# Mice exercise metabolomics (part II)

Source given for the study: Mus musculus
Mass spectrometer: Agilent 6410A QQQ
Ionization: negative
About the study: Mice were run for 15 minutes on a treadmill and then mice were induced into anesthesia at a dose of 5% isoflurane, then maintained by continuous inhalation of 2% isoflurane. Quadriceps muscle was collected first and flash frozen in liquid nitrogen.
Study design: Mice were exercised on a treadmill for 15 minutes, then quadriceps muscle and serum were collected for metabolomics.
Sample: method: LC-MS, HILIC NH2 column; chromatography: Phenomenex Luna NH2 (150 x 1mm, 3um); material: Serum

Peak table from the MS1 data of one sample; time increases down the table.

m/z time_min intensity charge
127.080 33.55 1.2e3 -
280.991 33.57 1.4e3 -
297.254 33.57 1.2e3 -
481.245 33.59 1.4e3 -
423.219 33.59 1.3e3 -
415.221 33.59 1.3e3 -
176.988 33.59 1.2e3 -
477.251 33.60 1.9e3 -
483.258 33.60 1.6e3 -
325.187 33.60 1.6e3 -
143.078 33.60 1.5e3 -
433.235 33.62 1.7e3 -
563.313 33.62 1.3e3 -
479.263 33.62 1.2e3 -
345.168 33.64 2.2e3 -
230.995 33.64 1.6e3 -
225.095 33.64 1.6e3 -
507.283 33.64 1.4e3 -
194.913 33.65 1.8e3 -
419.220 33.65 1.6e3 -
286.919 33.65 1.4e3 -
301.153 33.65 1.2e3 -
694.961 33.65 1.2e3 -
185.161 33.67 2.0e3 -
357.199 33.67 1.5e3 -
311.171 33.67 1.5e3 -
287.116 33.67 1.4e3 -
463.242 33.69 1.7e3 -
535.293 33.69 1.3e3 -
286.112 33.69 1.3e3 -
475.264 33.72 1.5e3 -
393.212 33.72 1.3e3 -
395.213 33.72 1.2e3 -
349.187 33.72 1.2e3 -
405.215 33.74 2.2e3 -
225.101 33.74 1.4e3 -
541.279 33.74 1.2e3 -
345.167 33.75 2.2e3 -
243.128 33.75 1.4e3 -
156.956 33.77 2.0e3 -
201.083 33.77 1.4e3 -
509.273 33.77 1.3e3 -
275.116 33.79 2.2e3 -
539.289 33.79 1.2e3 -
307.198 33.80 2.2e3 -
435.235 33.80 1.8e3 -
325.186 33.82 1.6e3 -
445.236 33.82 1.3e3 -
330.990 33.82 1.2e3 -
286.108 33.84 1.3e3 -
318.159 33.84 1.3e3 -
521.280 33.84 1.2e3 -
467.244 33.84 1.2e3 -
473.284 33.85 2.3e3 -
451.236 33.85 1.7e3 -
277.135 33.85 1.4e3 -
297.146 33.85 1.3e3 -
429.228 33.85 1.2e3 -
525.269 33.85 1.2e3 -
501.269 33.85 1.2e3 -
463.246 33.87 1.7e3 -
417.223 33.87 1.7e3 -
547.298 33.87 1.2e3 -
317.164 33.89 2.3e3 -
230.992 33.89 1.3e3 -
341.118 33.89 1.3e3 -
565.309 33.89 1.2e3 -
319.167 33.89 1.2e3 -
375.191 33.90 1.9e3 -
325.191 33.90 1.5e3 -
211.069 33.90 1.5e3 -
523.276 33.90 1.3e3 -
139.082 33.90 1.2e3 -
317.168 33.92 2.1e3 -
387.202 33.92 1.8e3 -
230.995 33.92 1.5e3 -
277.141 33.92 1.5e3 -
337.208 33.92 1.3e3 -
543.278 33.92 1.3e3 -
257.123 33.92 1.2e3 -
363.187 33.92 1.2e3 -
215.099 33.94 2.2e3 -
361.191 33.94 1.8e3 -
156.957 33.94 1.7e3 -
251.137 33.94 1.5e3 -
286.114 33.94 1.4e3 -
291.131 33.94 1.3e3 -
351.223 33.95 2.0e3 -
359.183 33.95 1.9e3 -
415.229 33.95 1.5e3 -
479.257 33.95 1.4e3 -
583.306 33.95 1.3e3 -
417.228 33.97 1.6e3 -
487.262 33.97 1.2e3 -
567.302 33.97 1.2e3 -
318.163 33.97 1.2e3 -
271.109 33.99 2.3e3 -
373.192 33.99 2.0e3 -
493.263 33.99 1.7e3 -
435.229 34.00 1.8e3 -
201.084 34.00 1.4e3 -
405.214 34.02 2.0e3 -
469.247 34.02 1.6e3 -
483.248 34.02 1.5e3 -
539.280 34.02 1.3e3 -
315.156 34.04 1.9e3 -
289.134 34.04 1.9e3 -
375.188 34.04 1.8e3 -
483.261 34.04 1.3e3 -
379.193 34.05 1.4e3 -
159.071 34.05 1.3e3 -
353.181 34.05 1.2e3 -
331.156 34.07 2.0e3 -
387.201 34.07 1.8e3 -
280.989 34.07 1.4e3 -
453.240 34.07 1.4e3 -
311.171 34.07 1.3e3 -
521.277 34.07 1.3e3 -
389.197 34.09 2.4e3 -
173.049 34.09 2.0e3 -
230.997 34.09 1.7e3 -
180.999 34.09 1.6e3 -
243.129 34.09 1.5e3 -
301.158 34.09 1.4e3 -
394.983 34.09 1.2e3 -
137.064 34.09 1.2e3 -
473.279 34.10 2.2e3 -
433.239 34.10 1.7e3 -
225.084 34.10 1.5e3 -
503.273 34.10 1.4e3 -
213.192 34.10 1.3e3 -
259.125 34.12 1.9e3 -
213.185 34.12 1.8e3 -
449.232 34.12 1.7e3 -
409.209 34.12 1.7e3 -
267.238 34.12 1.5e3 -
549.289 34.12 1.3e3 -
282.258 34.12 1.3e3 -
497.265 34.12 1.2e3 -
321.159 34.14 1.2e3 -
185.091 34.17 2.1e3 -
273.140 34.17 1.6e3 -
279.238 34.17 1.3e3 -
261.138 34.17 1.3e3 -
245.111 34.17 1.2e3 -
317.167 34.19 2.5e3 -
379.203 34.19 1.7e3 -
459.254 34.19 1.5e3 -
186.980 34.20 2.0e3 -
509.277 34.20 1.3e3 -
375.188 34.22 2.0e3 -
435.233 34.22 1.9e3 -
509.271 34.22 1.6e3 -
489.271 34.22 1.6e3 -
292.898 34.22 1.4e3 -
330.994 34.22 1.3e3 -
483.250 34.22 1.2e3 -
431.232 34.24 2.0e3 -
299.165 34.24 1.7e3 -
409.214 34.24 1.6e3 -
357.195 34.24 1.4e3 -
379.208 34.24 1.3e3 -
517.274 34.24 1.3e3 -
449.240 34.25 1.9e3 -
289.131 34.25 1.6e3 -
539.285 34.25 1.4e3 -
297.253 34.25 1.3e3 -
253.028 34.27 2.2e3 -
329.167 34.27 1.9e3 -
275.150 34.27 1.3e3 -
445.236 34.27 1.3e3 -
363.186 34.29 1.3e3 -
305.157 34.29 1.2e3 -
429.230 34.29 1.2e3 -
419.214 34.30 1.6e3 -
549.298 34.30 1.4e3 -
208.940 34.30 1.3e3 -
477.256 34.34 1.8e3 1
286.109 34.34 1.3e3 -
519.272 34.34 1.2e3 1
215.099 34.35 2.4e3 -
155.075 34.35 2.1e3 -
211.139 34.35 1.2e3 -
491.266 34.37 1.4e3 -
507.276 34.37 1.3e3 -
185.092 34.39 2.2e3 -
325.186 34.39 2.1e3 -
447.236 34.40 2.4e3 -
330.988 34.40 1.2e3 -
345.169 34.42 2.1e3 -
419.219 34.42 1.7e3 -
479.255 34.42 1.4e3 -
337.206 34.42 1.4e3 -
375.195 34.44 1.8e3 -
489.267 34.44 1.6e3 1
495.261 34.44 1.4e3 -
475.266 34.44 1.4e3 -
275.120 34.45 2.1e3 -
477.252 34.45 2.0e3 -
351.217 34.45 1.9e3 -
